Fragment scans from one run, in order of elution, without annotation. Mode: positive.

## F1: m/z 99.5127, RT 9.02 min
97.010 (100)
88.004 (48)
98.006 (21)
89.002 (16)
78.998 (10)
82.064 (7)

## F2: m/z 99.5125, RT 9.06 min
97.009 (100)
88.005 (43)
98.002 (6)
78.998 (6)
92.949 (4)

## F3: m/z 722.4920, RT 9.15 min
495.268 (100)
663.455 (84)
439.207 (67)
664.456 (44)
327.079 (30)
607.395 (26)
383.136 (22)
685.444 (21)
496.263 (20)
608.405 (14)
440.209 (14)
665.468 (14)
132.101 (12)
259.210 (11)
551.331 (11)
251.050 (10)
115.077 (10)
328.077 (9)

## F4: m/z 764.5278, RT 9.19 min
764.522 (100)
117.091 (11)
175.137 (7)
87.045 (6)
81.069 (5)
447.290 (5)
409.265 (5)
706.490 (5)
99.084 (4)
380.242 (4)
438.288 (4)
505.335 (4)
621.420 (4)
101.098 (4)
81.031 (4)
175.090 (4)
554.374 (4)
762.974 (3)

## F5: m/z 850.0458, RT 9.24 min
808.002 (100)
809.007 (15)
675.981 (14)
137.107 (12)
175.136 (11)
117.092 (10)
233.175 (7)
850.050 (6)
245.937 (6)
157.125 (6)
166.128 (5)
99.080 (5)
283.264 (5)
265.250 (4)

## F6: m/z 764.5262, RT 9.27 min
764.525 (100)
117.088 (11)
99.080 (9)
409.265 (8)
186.124 (7)
447.293 (6)
737.513 (5)
229.000 (5)
101.100 (4)
210.998 (4)
175.130 (4)
496.824 (4)
761.556 (4)
137.106 (4)
87.043 (4)
389.247 (4)
247.834 (4)
115.078 (4)

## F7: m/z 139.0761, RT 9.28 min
139.077 (100)
116.972 (9)
121.067 (8)
99.080 (7)
91.053 (7)
115.963 (7)
89.004 (6)
80.949 (6)
95.085 (5)

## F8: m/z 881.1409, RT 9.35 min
117.090 (100)
108.086 (88)
115.076 (73)
175.132 (58)
87.043 (51)
137.107 (41)
233.178 (39)
166.130 (36)
99.080 (29)
195.150 (27)
157.124 (26)
176.133 (24)
101.096 (22)
541.395 (17)
204.154 (17)
599.439 (16)
118.093 (16)
79.066 (14)

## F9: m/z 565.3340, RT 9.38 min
565.335 (100)
282.282 (15)
281.294 (8)
310.315 (6)
299.309 (5)
309.324 (5)
311.314 (5)
265.261 (4)
123.044 (4)
163.152 (4)
283.275 (3)
121.103 (3)
181.051 (3)
264.270 (3)
337.110 (3)
123.081 (3)
108.086 (3)
310.962 (3)

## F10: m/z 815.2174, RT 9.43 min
355.071 (100)
299.065 (81)
356.076 (41)
239.097 (40)
167.056 (31)
225.043 (27)
359.027 (23)
267.002 (18)
285.011 (17)
281.051 (16)
300.070 (16)
764.193 (14)
301.048 (14)
503.103 (13)
326.973 (12)
373.076 (12)
221.085 (11)
415.039 (11)

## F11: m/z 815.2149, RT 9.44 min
355.072 (100)
299.063 (77)
149.045 (42)
167.057 (34)
356.073 (34)
239.094 (30)
429.088 (28)
359.030 (28)
285.012 (26)
281.052 (20)
300.062 (20)
221.086 (17)
225.047 (16)
267.002 (16)
344.976 (15)
326.967 (14)
415.044 (14)
240.097 (13)

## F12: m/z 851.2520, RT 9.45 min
808.003 (100)
299.064 (50)
371.100 (46)
285.010 (36)
355.073 (31)
372.105 (28)
809.006 (25)
225.043 (24)
207.032 (21)
445.125 (21)
373.094 (20)
357.068 (20)
223.063 (20)
149.046 (16)
297.086 (16)
356.070 (15)
267.000 (14)
175.991 (13)

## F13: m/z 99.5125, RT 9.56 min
97.010 (100)
88.005 (60)
89.005 (17)
93.002 (14)
98.007 (13)

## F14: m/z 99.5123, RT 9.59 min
88.005 (100)
97.010 (67)
98.008 (51)
79.997 (21)

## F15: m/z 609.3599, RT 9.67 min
609.364 (100)
117.092 (19)
115.075 (11)
175.135 (9)
245.229 (7)
137.107 (6)
340.359 (6)
266.284 (6)
121.104 (5)
270.993 (5)
165.049 (5)
157.122 (5)
84.087 (5)
337.167 (5)
537.263 (4)
186.160 (4)
95.089 (4)
563.369 (4)

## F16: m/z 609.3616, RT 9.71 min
609.361 (100)
108.086 (10)
117.091 (8)
99.079 (8)
588.612 (8)
115.077 (6)
265.254 (6)
123.118 (6)
95.087 (5)
310.302 (5)
563.350 (5)
109.103 (4)
505.305 (4)
330.258 (4)
127.079 (4)
299.064 (4)
81.064 (4)
175.134 (4)

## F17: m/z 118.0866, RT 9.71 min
118.084 (100)
76.933 (19)
94.944 (12)
100.969 (12)
104.941 (6)

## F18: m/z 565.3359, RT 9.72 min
565.337 (100)
299.304 (10)
310.316 (8)
265.254 (7)
282.283 (6)
309.326 (6)
135.086 (5)
132.102 (5)
266.258 (4)
327.336 (4)
315.901 (4)
357.195 (4)
101.058 (4)
311.313 (4)
123.040 (3)
283.280 (3)
137.101 (3)
113.062 (3)

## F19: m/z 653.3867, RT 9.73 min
653.389 (100)
337.107 (29)
632.627 (7)
271.153 (7)
264.270 (6)
81.070 (5)
633.646 (4)
155.030 (4)
97.065 (4)
252.269 (4)
149.034 (3)
197.080 (3)
220.886 (3)
297.136 (3)
650.656 (3)
155.078 (3)
403.180 (3)
419.183 (3)

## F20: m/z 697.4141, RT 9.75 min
697.413 (100)
355.094 (7)
585.299 (7)
183.060 (6)
187.154 (5)
209.118 (5)
273.067 (5)
651.528 (5)
87.044 (5)
184.077 (5)
209.091 (5)
216.109 (5)
342.920 (5)
147.112 (5)
513.279 (5)
525.353 (5)
253.018 (4)
625.329 (4)

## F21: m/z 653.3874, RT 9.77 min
653.386 (100)
337.106 (36)
338.115 (10)
607.386 (8)
175.133 (7)
83.088 (7)
302.313 (6)
651.652 (6)
339.112 (6)
284.297 (5)
581.307 (5)
265.268 (4)
542.573 (4)
234.861 (4)
268.148 (4)
283.285 (4)
209.085 (4)
258.116 (4)

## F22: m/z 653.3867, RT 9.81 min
653.386 (100)
337.106 (52)
264.267 (12)
338.112 (7)
123.042 (5)
265.278 (5)
632.633 (4)
407.304 (4)
282.287 (3)
453.489 (3)
565.335 (3)
140.068 (3)
242.853 (3)
301.169 (3)
349.172 (3)
78.111 (2)
191.013 (2)
209.116 (2)

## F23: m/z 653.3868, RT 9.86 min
653.384 (100)
264.270 (19)
337.102 (17)
265.270 (11)
632.641 (6)
95.048 (6)
137.114 (5)
338.104 (5)
307.146 (5)
633.643 (5)
197.076 (5)
282.289 (5)
608.392 (4)
650.446 (4)
268.306 (4)
649.486 (4)
511.524 (4)
252.265 (4)

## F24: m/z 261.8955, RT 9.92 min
192.876 (100)
215.893 (59)
234.902 (52)
230.892 (47)
235.898 (45)
228.895 (36)
174.993 (35)
175.973 (35)
260.208 (35)
83.086 (34)
233.870 (33)
180.104 (30)
204.142 (29)
220.885 (26)
245.865 (26)
115.964 (24)
231.894 (24)
240.878 (24)

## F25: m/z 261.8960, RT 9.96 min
261.896 (100)
246.907 (89)
205.042 (84)
260.228 (80)
219.992 (73)
193.870 (71)
218.887 (71)
148.957 (69)
225.022 (69)
139.080 (67)
234.900 (67)
203.880 (58)
152.112 (56)
228.893 (53)
183.091 (51)
195.018 (49)
135.000 (42)
248.879 (38)

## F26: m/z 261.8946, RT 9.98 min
261.893 (100)
98.070 (82)
244.114 (76)
245.891 (76)
210.100 (68)
220.166 (61)
115.949 (53)
237.999 (50)
199.022 (48)
216.886 (45)
238.874 (45)
154.976 (42)
230.878 (40)
260.175 (39)
243.888 (37)
235.073 (35)
260.120 (31)
127.074 (27)

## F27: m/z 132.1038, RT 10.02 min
86.098 (100)
121.967 (31)
88.005 (23)
132.102 (20)
123.963 (10)
90.073 (7)
100.014 (6)
119.944 (6)
106.018 (6)
121.848 (5)
103.957 (5)
107.013 (5)
92.907 (4)
105.986 (4)

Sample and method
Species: Homo sapiens
Instrument: maXis
Preparation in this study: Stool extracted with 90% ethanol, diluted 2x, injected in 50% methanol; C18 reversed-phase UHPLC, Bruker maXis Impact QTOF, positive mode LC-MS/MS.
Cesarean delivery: No
Extract: 90% ethanol
Clinical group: rotavirus vaccine responder
Material: stool
Treatment: antibiotic use: Never
Project: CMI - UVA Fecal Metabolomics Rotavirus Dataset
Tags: CMI, GNPS, Fecal, Metabolomics
